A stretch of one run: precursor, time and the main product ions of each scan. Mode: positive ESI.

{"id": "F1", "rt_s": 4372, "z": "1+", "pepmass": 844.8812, "ions": [[827.947,999],[826.958,505],[788.921,182],[809.889,164],[536.642,154],[808.926,68],[701.858,49],[786.923,44],[792.061,35],[588.657,31],[787.860,28],[576.713,26],[770.962,21]]}

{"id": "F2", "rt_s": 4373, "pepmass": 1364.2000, "ions": [[1346.531,999],[1345.499,347],[1328.496,276],[753.816,227],[1347.307,216],[1276.500,197],[1304.330,188],[1091.015,151],[617.613,147],[632.708,137],[291.228,129],[818.348,126],[1306.390,122],[1055.058,121]]}

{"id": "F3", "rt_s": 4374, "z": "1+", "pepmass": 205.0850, "ions": [[205.084,999],[135.117,831],[103.089,641],[170.883,629],[146.024,626],[141.965,598],[167.999,561],[114.937,507]]}

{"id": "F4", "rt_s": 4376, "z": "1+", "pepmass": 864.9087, "ions": [[565.596,999],[846.989,923],[591.645,772],[577.606,595],[563.607,475],[812.061,397],[830.117,372],[848.028,363],[800.022,359],[782.056,218],[593.723,213],[579.635,208],[605.772,203],[551.587,189]]}

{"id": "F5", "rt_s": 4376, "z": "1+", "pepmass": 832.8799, "ions": [[184.073,999],[267.267,187],[239.237,132],[185.076,118],[268.270,107],[549.578,90],[815.874,65],[203.143,58],[548.570,56],[295.299,55],[323.329,55],[109.101,51],[124.999,50],[282.314,38]]}

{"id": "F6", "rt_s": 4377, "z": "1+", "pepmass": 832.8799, "ions": [[798.862,999],[816.993,269],[815.886,171],[780.968,122],[549.613,61],[184.065,42],[759.994,38],[595.723,28],[548.635,24],[567.597,22]]}

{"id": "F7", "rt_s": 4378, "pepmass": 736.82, "ions": [[719.750,999],[736.814,340],[718.673,161],[356.404,125],[680.778,95],[371.379,49],[372.407,48],[582.649,35],[370.353,25],[414.414,22],[357.424,20]]}

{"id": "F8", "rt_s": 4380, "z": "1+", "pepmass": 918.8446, "ions": [[619.632,999],[605.603,738],[591.600,657],[617.646,530],[901.954,331],[645.651,305],[631.638,261],[577.593,182],[603.638,150],[659.664,139],[563.562,133],[633.626,105],[901.334,87],[647.637,67]]}

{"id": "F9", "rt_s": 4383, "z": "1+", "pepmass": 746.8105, "ions": [[729.916,999],[728.899,893],[648.834,545],[711.957,159],[710.912,92],[662.823,86],[690.855,84],[592.742,81],[605.806,80],[184.125,60],[704.897,51],[620.778,49],[574.796,46],[689.022,46]]}

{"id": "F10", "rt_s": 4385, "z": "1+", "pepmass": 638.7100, "ions": [[619.851,999],[620.859,89]]}

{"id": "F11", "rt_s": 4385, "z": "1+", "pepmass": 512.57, "ions": [[358.394,999],[357.391,962],[356.388,192],[339.381,31],[340.384,29]]}

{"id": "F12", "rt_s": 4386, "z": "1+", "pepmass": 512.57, "ions": [[358.444,999],[357.466,939],[356.469,189]]}

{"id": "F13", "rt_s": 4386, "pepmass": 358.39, "ions": [[339.429,999],[340.424,455]]}

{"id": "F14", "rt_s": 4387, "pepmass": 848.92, "ions": [[831.995,999],[813.939,841],[831.033,469],[577.603,310],[549.584,310],[796.060,272],[575.617,225],[551.662,66],[792.921,64],[773.899,61],[603.683,61],[773.079,48],[830.132,47],[793.783,47]]}

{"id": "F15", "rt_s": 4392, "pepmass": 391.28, "ions": [[149.008,999],[279.110,924],[113.098,322],[167.013,227],[261.233,152],[373.357,58]]}

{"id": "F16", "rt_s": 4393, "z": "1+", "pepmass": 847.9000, "ions": [[830.912,999],[812.956,596],[829.954,494],[548.697,94],[591.779,82],[794.896,76],[812.008,76],[576.683,64],[217.183,62],[791.978,57],[547.558,51],[564.640,48],[595.742,48],[581.581,44]]}

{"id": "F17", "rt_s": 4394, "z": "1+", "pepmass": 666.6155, "ions": [[369.382,999],[649.722,67],[576.803,46],[648.971,38],[647.893,32]]}

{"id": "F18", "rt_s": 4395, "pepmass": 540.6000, "ions": [[301.328,999],[302.332,572],[300.325,417],[540.596,67],[329.359,37],[330.363,32]]}

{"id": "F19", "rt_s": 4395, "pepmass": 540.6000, "ions": [[301.373,999],[302.308,592]]}

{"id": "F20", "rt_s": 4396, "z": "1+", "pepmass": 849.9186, "ions": [[833.018,999],[577.573,215],[551.623,137],[795.771,123],[815.986,122],[815.120,119],[834.102,75],[579.605,37],[549.586,32],[605.697,23],[802.063,21]]}

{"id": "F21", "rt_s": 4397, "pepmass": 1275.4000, "ions": [[637.864,999],[638.719,837],[636.902,321],[639.662,300]]}

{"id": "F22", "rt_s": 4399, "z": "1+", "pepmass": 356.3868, "ions": [[338.422,999],[339.419,210]]}

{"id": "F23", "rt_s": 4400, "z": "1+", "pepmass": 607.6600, "ions": [[590.819,999],[588.793,361]]}

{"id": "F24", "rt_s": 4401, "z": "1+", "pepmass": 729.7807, "ions": [[711.802,999],[673.776,157],[659.731,155],[631.726,140],[645.701,137],[603.680,132],[561.597,131],[547.548,130],[589.638,130],[519.624,126],[575.728,124],[491.542,123],[477.518,120],[435.495,116]]}

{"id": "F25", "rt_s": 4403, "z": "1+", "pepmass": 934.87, "ions": [[607.599,999],[606.632,959],[635.622,748],[634.643,700],[605.657,596],[661.656,589],[633.662,583],[917.934,542],[578.570,456],[579.572,434],[660.677,390],[632.692,371],[689.689,287],[688.730,202]]}

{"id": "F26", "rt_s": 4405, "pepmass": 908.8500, "ions": [[607.678,999],[606.733,843],[609.662,314],[608.661,304],[635.703,302],[605.744,269],[634.712,235],[579.666,174],[580.651,172],[581.643,156],[891.978,115],[578.664,91],[633.747,57],[552.629,52]]}

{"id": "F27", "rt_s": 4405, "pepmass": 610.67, "ions": [[591.841,999],[592.932,42]]}

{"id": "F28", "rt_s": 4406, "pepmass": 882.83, "ions": [[580.657,999],[581.611,927],[609.668,529],[608.677,409],[579.668,309],[607.671,104],[864.968,33],[553.608,27],[552.663,21]]}

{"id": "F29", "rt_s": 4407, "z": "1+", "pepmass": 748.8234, "ions": [[731.871,999],[356.432,252],[731.080,244],[730.246,52],[713.844,47],[342.355,45],[300.371,25]]}

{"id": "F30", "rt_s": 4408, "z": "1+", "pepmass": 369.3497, "ions": [[369.351,999],[147.116,139],[161.132,125],[135.116,99],[243.210,64],[259.241,59],[175.147,58],[109.101,55],[215.179,50],[149.132,48],[95.085,46],[257.226,43],[189.163,42],[287.272,41]]}

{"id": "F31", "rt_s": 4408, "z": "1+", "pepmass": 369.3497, "ions": [[243.227,999],[233.219,553],[257.222,536],[161.157,531],[287.318,528],[259.270,494],[135.114,483],[189.176,462],[203.159,437],[147.126,399],[273.299,374],[229.203,372],[215.178,307],[175.178,297]]}

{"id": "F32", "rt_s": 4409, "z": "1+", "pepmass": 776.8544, "ions": [[759.926,999],[759.225,300],[758.264,96],[370.424,67],[183.157,26],[169.183,26],[195.222,23],[155.203,20]]}

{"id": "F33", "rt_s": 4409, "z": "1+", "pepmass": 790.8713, "ions": [[790.873,999],[534.597,172],[535.600,69],[772.864,49],[773.867,29],[538.591,14],[520.581,11],[562.628,10],[296.331,10],[536.604,9],[506.565,9],[774.871,7],[539.594,6]]}

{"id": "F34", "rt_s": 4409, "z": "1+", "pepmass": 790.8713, "ions": [[773.037,999],[534.757,858],[774.054,181],[535.838,75],[562.808,56],[506.809,44],[538.745,41]]}

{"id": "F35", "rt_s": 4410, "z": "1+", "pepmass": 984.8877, "ions": [[967.952,999],[685.706,530],[687.707,243],[629.645,241],[657.663,218],[683.702,216],[601.598,192],[605.639,175],[949.963,168],[711.717,133],[659.686,117],[603.634,93],[661.723,78],[577.580,70]]}

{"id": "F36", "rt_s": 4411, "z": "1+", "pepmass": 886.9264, "ions": [[869.950,999],[868.981,617],[851.970,201],[830.936,176],[851.007,74],[829.050,35],[602.620,34],[859.096,31],[841.040,29],[813.009,29],[743.934,29],[868.026,28],[833.940,28],[630.621,22]]}

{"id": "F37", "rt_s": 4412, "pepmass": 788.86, "ions": [[770.937,999],[771.903,987],[753.949,402],[690.832,327],[769.911,217],[730.986,116],[753.211,111],[732.857,101],[184.073,88],[746.946,78],[704.867,78],[745.924,57],[754.934,56],[578.712,53]]}

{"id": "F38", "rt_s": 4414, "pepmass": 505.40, "ions": [[109.101,999],[123.116,705],[111.117,645],[430.388,470],[326.807,424],[126.085,401],[415.180,398],[415.150,387],[257.746,381]]}

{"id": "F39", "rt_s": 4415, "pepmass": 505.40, "ions": [[487.567,999],[497.051,190],[268.248,157],[488.520,144],[447.469,99],[109.047,68],[268.901,65],[285.253,63],[235.249,60],[459.726,59],[169.167,53],[375.300,51],[463.493,50],[393.425,49]]}

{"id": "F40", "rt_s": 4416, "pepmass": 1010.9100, "ions": [[994.006,999],[711.684,233],[627.587,180],[687.684,180],[661.659,153],[655.615,137],[993.394,128],[659.673,107],[975.904,105],[737.706,93],[709.740,86],[683.628,70],[631.582,47],[715.725,37]]}

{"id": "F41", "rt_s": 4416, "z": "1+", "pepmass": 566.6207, "ions": [[282.315,999],[436.487,153],[478.534,66],[286.310,49],[268.299,48],[300.326,48],[272.295,47],[394.440,29],[352.393,29]]}

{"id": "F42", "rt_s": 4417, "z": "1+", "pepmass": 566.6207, "ions": [[282.309,999],[436.527,469],[478.565,196],[300.352,122],[286.335,89],[272.339,88],[394.486,56],[438.531,44],[352.428,44],[548.660,40],[282.922,28],[244.262,24],[520.618,24]]}

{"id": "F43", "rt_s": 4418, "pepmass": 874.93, "ions": [[839.878,999],[857.912,295],[856.986,227],[821.889,113],[575.462,54],[801.000,46],[601.580,38],[550.474,30],[856.092,26],[840.665,26],[577.611,25],[603.573,24]]}

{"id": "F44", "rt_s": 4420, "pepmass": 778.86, "ions": [[761.745,999],[356.424,105],[760.261,71],[372.454,61],[371.415,50],[743.774,34],[370.404,28]]}

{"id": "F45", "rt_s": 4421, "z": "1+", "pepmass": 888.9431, "ions": [[871.011,999],[871.986,960],[854.009,461],[604.818,135],[853.015,127],[836.052,84],[603.675,72],[832.985,61],[589.628,55],[829.050,51],[605.852,49],[622.745,46],[855.033,45],[843.155,45]]}

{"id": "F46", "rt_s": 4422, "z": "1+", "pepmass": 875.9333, "ions": [[841.961,999],[859.991,737],[577.593,710],[859.187,307],[603.561,293],[823.972,148],[841.246,88],[605.676,77],[575.525,67],[576.949,57],[579.667,56],[549.483,36],[802.982,34],[858.368,32]]}

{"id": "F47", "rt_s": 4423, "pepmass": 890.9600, "ions": [[874.048,999],[856.064,746],[873.116,648],[838.061,252],[591.732,215],[622.888,168],[566.799,131],[594.737,108],[617.732,101],[872.078,86],[835.916,84],[623.813,72],[835.225,72],[567.796,69]]}

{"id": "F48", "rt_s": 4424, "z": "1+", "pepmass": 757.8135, "ions": [[739.849,999],[673.782,143],[645.722,129],[561.724,118],[631.740,117],[603.697,108],[547.564,97],[505.516,96],[533.630,95],[575.683,93],[687.815,92],[589.686,89],[477.579,89],[421.433,85]]}

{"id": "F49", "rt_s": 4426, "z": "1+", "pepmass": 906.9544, "ions": [[605.670,999],[607.671,415],[889.029,267],[633.696,228],[579.672,166],[890.048,147],[871.969,119],[842.120,108],[606.760,104],[854.180,96],[577.614,66],[824.134,53],[604.783,53],[635.751,50]]}

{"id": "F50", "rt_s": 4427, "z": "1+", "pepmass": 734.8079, "ions": [[717.895,999],[716.987,192],[356.438,149],[688.865,69],[338.404,47],[184.115,44],[580.712,44],[610.792,36],[496.565,28]]}

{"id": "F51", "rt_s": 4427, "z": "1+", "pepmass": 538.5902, "ions": [[356.388,999],[338.378,295],[300.326,224],[384.419,131],[426.466,118],[538.586,80],[482.529,46],[342.372,38],[160.169,35],[408.455,28],[370.403,21]]}

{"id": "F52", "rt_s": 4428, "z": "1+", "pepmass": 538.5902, "ions": [[356.372,999],[300.337,254],[384.440,193],[338.404,138],[426.467,110],[538.587,94],[342.398,52],[482.531,34],[468.553,33],[408.425,26],[356.978,25],[370.411,23]]}

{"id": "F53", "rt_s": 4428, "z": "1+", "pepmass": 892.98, "ions": [[875.023,999],[857.072,130],[858.015,97],[837.863,59],[876.089,48]]}

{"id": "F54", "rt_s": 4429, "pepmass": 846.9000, "ions": [[829.957,999],[829.141,148],[811.958,75],[793.907,31],[547.601,29],[575.512,22],[733.955,22]]}

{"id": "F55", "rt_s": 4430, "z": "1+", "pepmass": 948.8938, "ions": [[647.693,999],[649.687,565],[664.716,136],[311.342,64],[633.630,60],[648.761,58],[646.836,38],[675.726,38],[931.217,34],[932.030,27],[593.665,26],[665.764,26],[914.075,22]]}

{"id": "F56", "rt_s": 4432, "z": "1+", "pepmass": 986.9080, "ions": [[687.710,999],[659.683,641],[631.644,497],[969.975,409],[603.610,350],[715.753,204],[685.723,43],[713.788,43],[577.604,34],[952.064,29],[605.599,26]]}

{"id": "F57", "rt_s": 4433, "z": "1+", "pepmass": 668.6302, "ions": [[369.385,999],[650.725,260],[651.860,135],[652.513,84],[429.494,57],[295.337,56],[386.390,47],[608.462,39],[339.847,36],[622.913,26],[416.097,22],[550.986,22],[370.128,21],[660.501,21]]}

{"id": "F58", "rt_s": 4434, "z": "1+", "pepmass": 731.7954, "ions": [[713.767,999],[393.419,502],[392.425,353],[695.783,162],[687.810,146],[701.917,103],[714.658,97],[673.685,96],[703.799,65],[633.769,59],[702.866,56],[435.519,55],[477.527,51],[645.782,36]]}

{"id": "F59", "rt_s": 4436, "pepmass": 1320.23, "ions": [[1302.516,999],[1260.543,191],[615.671,144],[1261.514,101],[1274.597,98],[1262.391,95],[1040.532,87],[1256.426,82],[1303.384,80],[1250.658,78],[754.173,78],[1167.979,76],[728.810,74],[731.860,72]]}

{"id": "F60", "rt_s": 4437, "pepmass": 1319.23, "ions": [[1301.377,999],[1261.469,309],[1259.362,253],[1283.338,249],[1203.245,174],[1273.461,146],[702.616,144],[1302.455,132],[1277.400,109],[1269.724,106],[1053.053,103],[1237.572,91],[1207.406,89],[525.176,87]]}

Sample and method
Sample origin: Homo sapiens
MS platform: LTQ Orbitrap Velos
Time: 48 h
Treatment: icMERS-CoV infection
Method: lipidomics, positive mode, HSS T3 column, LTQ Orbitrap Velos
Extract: MPLEx chloroform phase (lipids)
Material: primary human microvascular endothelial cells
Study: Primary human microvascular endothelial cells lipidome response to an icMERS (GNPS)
